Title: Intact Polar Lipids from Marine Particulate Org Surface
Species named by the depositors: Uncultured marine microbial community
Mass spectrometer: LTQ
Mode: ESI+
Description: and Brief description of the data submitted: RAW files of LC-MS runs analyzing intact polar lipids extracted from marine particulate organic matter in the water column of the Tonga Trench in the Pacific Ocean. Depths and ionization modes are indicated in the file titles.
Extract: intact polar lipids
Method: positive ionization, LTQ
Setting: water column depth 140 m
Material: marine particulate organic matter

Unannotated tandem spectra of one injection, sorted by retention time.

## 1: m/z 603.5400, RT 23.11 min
W, up to 5%: 191.226
M, 5 to 20%: 177.062	205.208	237.248	247.218	307.262	321.308	351.386	353.356	511.561	547.608
S, 20 to 50%: 233.271	251.156	261.182	335.317	529.487
Vs, over 50%: 265.299	279.317

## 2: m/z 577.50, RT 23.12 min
W, up to 5%: 163.131	191.096	220.282	303.374
M, 5 to 20%: 177.117	221.218	237.169	251.202	266.303	279.147	313.222	314.199	502.528
S, 20 to 50%: 239.164	247.202	321.191	503.474
Vs, over 50%: 265.161

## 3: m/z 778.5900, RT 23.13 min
W, up to 5%: 636.626
M, 5 to 20%: 236.082	483.443	501.459
S, 20 to 50%: 497.432	515.379	637.563
Vs, over 50%: 482.377	496.396	500.381	514.409

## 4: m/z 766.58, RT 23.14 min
M, 5 to 20%: 452.355	453.372	470.278	482.399	483.432	500.412	501.359	502.407	623.645
S, 20 to 50%: 236.110	454.378	472.363
Vs, over 50%: 512.407	513.422	530.469	531.464	624.555	625.583

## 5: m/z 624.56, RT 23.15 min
M, 5 to 20%: 168.957	170.990	181.011	210.262	221.139	225.232	226.181	227.030	239.103	242.235	297.239	312.672	340.315	367.258
S, 20 to 50%: 339.288	341.393
Vs, over 50%: 313.328	314.372

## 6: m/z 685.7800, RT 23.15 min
M, 5 to 20%: 428.884	433.288	444.356	446.470	459.474	462.322	561.554	625.209	667.046
S, 20 to 50%: 343.026	430.056	431.053	432.421	460.559	545.430	668.158
Vs, over 50%: 651.077	669.383

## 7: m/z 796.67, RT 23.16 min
W, up to 5%: 475.517	512.388	513.425	530.474	531.467
M, 5 to 20%: 236.223	457.422
S, 20 to 50%: 456.353	474.393	541.484	559.561
Vs, over 50%: 540.470	558.476

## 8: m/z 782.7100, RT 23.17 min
W, up to 5%: 461.407
M, 5 to 20%: 236.090	443.464	460.361
S, 20 to 50%: 442.391	541.457	559.439
Vs, over 50%: 540.458	558.433

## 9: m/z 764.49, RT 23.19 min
W, up to 5%: 450.271	468.432	471.409	501.400	528.530
M, 5 to 20%: 236.202	453.383	470.349	482.341	483.393	500.450	513.446	531.438	624.499
S, 20 to 50%: 452.313
Vs, over 50%: 512.448	530.401	623.438

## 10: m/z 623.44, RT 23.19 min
M, 5 to 20%: 169.092	180.990	183.022	185.172	187.103	195.134	197.044	201.075	204.948	211.170	213.107	221.137	225.052	237.078	239.240	267.304
S, 20 to 50%: 339.340
Vs, over 50%: 313.313

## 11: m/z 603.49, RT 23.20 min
M, 5 to 20%: 177.126	191.141	237.248	247.295	307.179	309.311	493.490	511.431	547.422
S, 20 to 50%: 233.099	261.273	321.276	335.400	353.330	529.381
Vs, over 50%: 251.097	265.222	279.310

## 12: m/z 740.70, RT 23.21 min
W, up to 5%: 474.299
M, 5 to 20%: 456.350	457.445	483.320	484.413	501.429	502.400	513.495	531.398	598.411
S, 20 to 50%: 236.113	429.434	447.375	512.429	530.401	599.476
Vs, over 50%: 428.357	446.328

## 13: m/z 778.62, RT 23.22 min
W, up to 5%: 636.521
M, 5 to 20%: 236.169	483.411	501.349	637.478
S, 20 to 50%: 497.388	515.472
Vs, over 50%: 482.418	496.364	500.380	514.399

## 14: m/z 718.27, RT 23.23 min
W, up to 5%: 285.196	286.275	432.479	538.218
S, 20 to 50%: 575.457
Vs, over 50%: 576.492	577.489

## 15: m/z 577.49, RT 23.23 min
W, up to 5%: 177.083
M, 5 to 20%: 163.130	233.131	237.280	238.235	251.212	266.265	294.257	313.299	314.163	321.320	322.215	521.564
S, 20 to 50%: 239.238	247.279	502.397	503.544
Vs, over 50%: 265.157

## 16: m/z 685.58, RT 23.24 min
M, 5 to 20%: 324.944	342.089	343.042	355.122	431.129	432.412	433.347	447.283	460.505	461.328	543.366	667.223	668.375	669.587
S, 20 to 50%: 341.060	446.370
Vs, over 50%: 429.009	430.038

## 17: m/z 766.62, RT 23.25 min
M, 5 to 20%: 470.295	532.485
S, 20 to 50%: 236.060	452.387	453.358	454.354	471.399	472.384	482.381	483.459	500.410	501.425	625.440
Vs, over 50%: 512.411	513.424	530.477	531.428	624.486

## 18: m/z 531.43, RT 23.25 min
W, up to 5%: 237.201
M, 5 to 20%: 236.102	514.506
Vs, over 50%: 512.407	513.411

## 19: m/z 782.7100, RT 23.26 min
M, 5 to 20%: 236.164	443.382	461.477
S, 20 to 50%: 442.403	460.371	541.450	559.473
Vs, over 50%: 540.459	558.442

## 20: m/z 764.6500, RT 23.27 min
M, 5 to 20%: 453.317	471.401	483.397	501.406
S, 20 to 50%: 236.135	452.310	470.346	482.406	500.384	513.437	531.504	624.486
Vs, over 50%: 512.392	530.459	623.396

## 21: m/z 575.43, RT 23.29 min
M, 5 to 20%: 163.079	165.165	181.065	263.197	293.219	307.220	319.350	325.330	483.548
S, 20 to 50%: 219.129	233.268	247.270	313.306	321.310	501.501
Vs, over 50%: 237.218	251.223	265.125

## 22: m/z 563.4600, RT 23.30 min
W, up to 5%: 165.006	173.165	221.116	297.214	321.208	471.549
M, 5 to 20%: 163.175	237.224	265.204	299.225	309.322	323.213	489.485
S, 20 to 50%: 239.200	307.343	313.275
Vs, over 50%: 233.237	251.231

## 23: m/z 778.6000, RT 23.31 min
M, 5 to 20%: 236.108	483.429	501.477	637.563
S, 20 to 50%: 497.491	515.454
Vs, over 50%: 482.405	496.409	500.392	514.438

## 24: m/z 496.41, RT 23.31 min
W, up to 5%: 145.071	201.169	279.184
M, 5 to 20%: 162.052	218.012	410.401
S, 20 to 50%: 200.088	409.304	453.476
Vs, over 50%: 143.984	452.416

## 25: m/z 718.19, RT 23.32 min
S, 20 to 50%: 576.447	577.456
Vs, over 50%: 575.500

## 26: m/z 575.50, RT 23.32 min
M, 5 to 20%: 163.102	238.155	263.271	266.227	293.231	307.318	313.249	323.390	325.303	502.457
S, 20 to 50%: 219.191	233.159	321.309	501.525
Vs, over 50%: 237.118	247.185	251.260	265.148

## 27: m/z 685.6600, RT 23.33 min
M, 5 to 20%: 267.056	342.075	431.188	432.396	446.425	459.341	474.509	543.491	612.273	624.129	625.260	666.437	667.345
S, 20 to 50%: 340.948	355.093	430.013	460.425
Vs, over 50%: 428.988

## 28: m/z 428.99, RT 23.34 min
W, up to 5%: 359.585
M, 5 to 20%: 342.026	358.589
Vs, over 50%: 341.048

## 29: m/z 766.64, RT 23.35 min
M, 5 to 20%: 236.136	470.324	482.341	500.407	514.413	532.448
S, 20 to 50%: 452.314	453.357	454.342	471.349	483.379	501.407	625.493
Vs, over 50%: 512.402	513.429	530.500	531.472	624.538

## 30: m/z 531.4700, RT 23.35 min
W, up to 5%: 237.246
M, 5 to 20%: 236.195	514.442
Vs, over 50%: 512.424	513.437

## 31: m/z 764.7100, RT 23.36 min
W, up to 5%: 451.494	468.458	471.359	622.587
M, 5 to 20%: 236.055	453.463	483.420	501.387	624.470
S, 20 to 50%: 452.383	470.335	482.337	500.385	513.429	531.441	623.474
Vs, over 50%: 512.412	530.434

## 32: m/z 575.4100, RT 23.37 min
M, 5 to 20%: 163.047	177.140	191.233	219.175	245.298	263.177	293.304	307.263	313.299	483.490
S, 20 to 50%: 233.286	247.153	321.368	325.193
Vs, over 50%: 237.165	251.263	265.250	501.530

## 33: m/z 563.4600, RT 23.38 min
W, up to 5%: 205.127	221.072
M, 5 to 20%: 163.102	165.077	177.172	237.081	247.128	265.216	309.222	323.273	471.397	488.921
S, 20 to 50%: 233.273	239.245	307.274	313.289	489.578
Vs, over 50%: 251.138

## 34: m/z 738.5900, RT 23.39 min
M, 5 to 20%: 454.417	475.425	484.396	502.427	503.521	512.370	530.432	598.522
S, 20 to 50%: 236.184	457.394	483.376	501.391	596.662
Vs, over 50%: 456.365	474.380	482.404	500.382	597.437

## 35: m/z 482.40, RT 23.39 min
W, up to 5%: 218.079	396.285
M, 5 to 20%: 145.124	162.069	437.666	439.331
S, 20 to 50%: 200.146	395.304	438.449
Vs, over 50%: 144.041

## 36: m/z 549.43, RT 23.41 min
W, up to 5%: 149.084	162.990	177.139	191.092	211.108	247.092	285.320	321.227
M, 5 to 20%: 165.175	238.098	265.304	293.195	299.171	313.338	475.422
S, 20 to 50%: 219.273	239.167
Vs, over 50%: 237.222

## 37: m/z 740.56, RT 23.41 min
S, 20 to 50%: 236.074	429.353	456.444	457.379	474.303	475.370	482.408	483.399	484.384	500.370	501.390	502.426	512.425	530.452	599.544
Vs, over 50%: 428.347	446.337	598.466

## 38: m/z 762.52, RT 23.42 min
M, 5 to 20%: 456.357	466.346	468.384	474.359	480.373	482.406	498.419	500.425	504.281	522.361
S, 20 to 50%: 236.173	448.303	450.321	513.432	531.409	621.473
Vs, over 50%: 512.393	530.428

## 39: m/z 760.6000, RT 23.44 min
M, 5 to 20%: 449.342	457.459	467.363	475.389	503.524
S, 20 to 50%: 236.093	456.384	466.346	474.316	480.334	498.376	504.390	513.462	522.421	531.437
Vs, over 50%: 448.284	512.431	530.390

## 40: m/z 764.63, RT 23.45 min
W, up to 5%: 451.377	471.492	484.470
M, 5 to 20%: 236.134	453.466	483.417	501.402	622.652	624.496
S, 20 to 50%: 452.391	470.300	482.417	500.454	513.423	531.502	623.553
Vs, over 50%: 512.403	530.480

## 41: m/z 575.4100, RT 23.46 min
M, 5 to 20%: 163.191	177.076	223.103	303.189	309.266	313.356	314.257	319.244	325.229
S, 20 to 50%: 219.136	247.152	307.152	321.287	501.345
Vs, over 50%: 233.280	237.135	251.256	265.303

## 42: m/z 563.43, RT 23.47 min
W, up to 5%: 177.134	187.126	219.213	235.201	247.185	333.338
M, 5 to 20%: 163.148	165.129	195.233	221.069	238.066	265.244	297.257	489.315
S, 20 to 50%: 233.145	239.170	307.288
Vs, over 50%: 251.180

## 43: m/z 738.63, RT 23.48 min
M, 5 to 20%: 455.661	481.520	484.308	485.400	499.358	502.392	598.572
S, 20 to 50%: 236.167	457.385	475.402	483.355	501.412	596.376
Vs, over 50%: 456.397	474.380	482.411	500.361	597.424

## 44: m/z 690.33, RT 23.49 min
M, 5 to 20%: 547.521	548.774
Vs, over 50%: 549.475

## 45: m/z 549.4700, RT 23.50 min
W, up to 5%: 149.059	165.137	257.162
M, 5 to 20%: 163.050	177.162	211.023	221.169	238.194	293.232	299.375	313.390	321.081	474.842
S, 20 to 50%: 219.156	239.177	265.185	475.559
Vs, over 50%: 237.145

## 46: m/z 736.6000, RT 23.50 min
M, 5 to 20%: 457.371	475.452	481.326	499.550	596.447
S, 20 to 50%: 236.107	452.341	454.419	472.381	482.382	484.430	500.432	502.413
Vs, over 50%: 456.373	474.390	480.405	498.422	595.401

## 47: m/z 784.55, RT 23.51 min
M, 5 to 20%: 480.433	498.434	504.452	522.443	540.486	541.488	547.487	558.453
S, 20 to 50%: 236.101	457.440	475.391	529.360	559.514	643.423
Vs, over 50%: 456.356	474.378	528.367	546.373

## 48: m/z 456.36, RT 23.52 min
W, up to 5%: 145.030	201.007	218.081
M, 5 to 20%: 162.061	413.369
S, 20 to 50%: 200.137	369.283	412.347
Vs, over 50%: 144.012

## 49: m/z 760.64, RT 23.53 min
M, 5 to 20%: 449.409	457.369	475.418	481.408	503.331
S, 20 to 50%: 236.082	456.383	466.351	474.357	480.384	498.372	504.369	513.520	522.423	531.407
Vs, over 50%: 448.280	512.406	530.406

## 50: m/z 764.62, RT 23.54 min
W, up to 5%: 469.553
M, 5 to 20%: 236.164	450.307	453.369	471.385	483.426	501.449	622.473	624.457
S, 20 to 50%: 452.362	470.316	482.421	500.326	513.435	531.404	623.486
Vs, over 50%: 512.378	530.438

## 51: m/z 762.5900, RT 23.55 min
M, 5 to 20%: 449.331	466.335	467.337	468.353	480.339	481.384	482.370	498.408	499.328	500.412
S, 20 to 50%: 236.097	448.323	450.306	513.433	621.414
Vs, over 50%: 512.404	530.419	531.429

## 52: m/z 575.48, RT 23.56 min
M, 5 to 20%: 163.027	177.213	191.124	195.157	263.086	307.299	313.325	314.304	317.305	483.544
S, 20 to 50%: 219.179	233.216	247.117	321.208	325.139
Vs, over 50%: 237.190	251.152	501.465

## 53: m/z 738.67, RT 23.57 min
M, 5 to 20%: 480.316	481.338	484.411	485.405	499.429	502.410	503.381
S, 20 to 50%: 236.115	457.368	475.392	483.405	501.387	596.440
Vs, over 50%: 456.306	474.414	482.409	500.404	597.469

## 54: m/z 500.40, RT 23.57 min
M, 5 to 20%: 236.167	481.405
S, 20 to 50%: 483.336
Vs, over 50%: 482.382

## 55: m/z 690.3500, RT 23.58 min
M, 5 to 20%: 547.467
S, 20 to 50%: 548.583
Vs, over 50%: 549.489

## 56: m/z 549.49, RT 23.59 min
W, up to 5%: 173.149	177.050	294.225	297.352	311.140
M, 5 to 20%: 149.121	163.152	211.096	238.284	247.185	293.355	312.270	313.326
S, 20 to 50%: 219.153	239.197	265.135	475.470
Vs, over 50%: 237.216

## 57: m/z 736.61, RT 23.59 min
M, 5 to 20%: 452.310	472.404	499.380	596.383
S, 20 to 50%: 236.120	454.365	457.319	475.350	481.392	482.397	484.350	500.364	502.393
Vs, over 50%: 456.289	474.274	480.323	498.344	595.418

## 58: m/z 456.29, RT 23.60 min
W, up to 5%: 201.214	218.111
M, 5 to 20%: 145.115	162.027	200.140	370.314	411.779
S, 20 to 50%: 369.332	413.417
Vs, over 50%: 144.078	412.469

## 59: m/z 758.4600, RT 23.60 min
M, 5 to 20%: 428.372	446.332	454.330	478.355	480.440	496.361	498.466	503.402	504.404	521.393	522.430
S, 20 to 50%: 236.087	457.378	475.405	520.285
Vs, over 50%: 456.366	474.332	502.378

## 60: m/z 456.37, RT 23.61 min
W, up to 5%: 411.433
M, 5 to 20%: 145.076	162.149	218.173	413.459
S, 20 to 50%: 200.028	369.354	412.386
Vs, over 50%: 144.076

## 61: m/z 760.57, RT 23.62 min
M, 5 to 20%: 449.324	457.389	475.405	481.438	503.419	504.410	522.348
S, 20 to 50%: 236.193	456.337	466.275	474.405	480.379	498.365	513.452	531.521
Vs, over 50%: 448.291	512.391	530.441

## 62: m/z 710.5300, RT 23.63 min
M, 5 to 20%: 429.359	447.465	455.347	457.467	473.369	475.457	483.394
S, 20 to 50%: 236.133	446.335	454.372	456.349	472.333	474.397	501.386	569.368
Vs, over 50%: 428.377	482.370	500.405

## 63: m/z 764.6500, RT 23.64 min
M, 5 to 20%: 450.352	451.384	453.450	469.340	483.450	501.380	622.599	624.549
S, 20 to 50%: 236.089	452.371	470.373	482.450	500.403	513.446	531.403	623.492
Vs, over 50%: 512.396	530.409

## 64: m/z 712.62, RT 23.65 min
M, 5 to 20%: 500.407
S, 20 to 50%: 236.081	428.323	429.361	442.416	455.539	457.382	470.423	475.419	483.350	484.353	488.384	501.418	502.413	570.389	571.408
Vs, over 50%: 456.373	474.417

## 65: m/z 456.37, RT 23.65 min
W, up to 5%: 201.179	217.852	297.004	411.327
M, 5 to 20%: 145.032	162.089	370.219
S, 20 to 50%: 200.004	369.308	412.453	413.483
Vs, over 50%: 144.056

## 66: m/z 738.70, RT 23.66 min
M, 5 to 20%: 484.380	498.359	502.383	503.373
S, 20 to 50%: 236.114	480.435	481.383	483.395	499.447	501.381	596.425	597.396
Vs, over 50%: 456.376	457.344	474.393	475.413	482.354	500.407

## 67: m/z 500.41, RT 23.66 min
W, up to 5%: 237.044
M, 5 to 20%: 236.084
S, 20 to 50%: 481.337	483.400
Vs, over 50%: 482.382

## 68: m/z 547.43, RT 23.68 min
W, up to 5%: 161.056	173.036	177.183	191.106	209.170	244.958	263.281	339.391	455.402
M, 5 to 20%: 149.052	163.123	285.305	293.193	311.241	313.331	473.449
S, 20 to 50%: 219.122
Vs, over 50%: 237.225

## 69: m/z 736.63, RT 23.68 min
M, 5 to 20%: 452.335	472.413	596.526
S, 20 to 50%: 236.107	454.404	457.317	475.476	481.401	482.376	484.402	499.415	500.482	502.404
Vs, over 50%: 456.290	474.392	480.378	498.341	595.452

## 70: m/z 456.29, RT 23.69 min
W, up to 5%: 162.936	218.053	368.264	411.453
M, 5 to 20%: 145.088	162.115	370.299	413.495
S, 20 to 50%: 200.122	369.273	412.396
Vs, over 50%: 144.088

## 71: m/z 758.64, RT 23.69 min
M, 5 to 20%: 428.352	454.378	457.472	478.369	480.333	496.354	498.386	499.443	503.414	504.388	521.365	522.398
S, 20 to 50%: 236.130	475.388	520.358
Vs, over 50%: 456.391	474.349	502.349

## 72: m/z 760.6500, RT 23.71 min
M, 5 to 20%: 499.415	503.366	504.388	522.422
S, 20 to 50%: 236.095	456.338	457.463	466.289	474.387	475.417	481.362	513.391	531.428
Vs, over 50%: 448.315	480.422	498.377	512.399	530.421

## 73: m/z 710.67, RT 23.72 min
M, 5 to 20%: 429.479	447.468	455.411	457.365	473.350	475.440
S, 20 to 50%: 236.081	446.350	456.342	472.346	474.382	483.375	501.395	569.395
Vs, over 50%: 428.329	454.358	482.373	500.374

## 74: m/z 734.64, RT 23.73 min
M, 5 to 20%: 482.409	502.414	593.480
S, 20 to 50%: 236.182	457.385	472.367	475.346	479.438	481.344	496.290	499.390	500.398
Vs, over 50%: 454.235	456.392	474.377	478.370	480.366	498.373
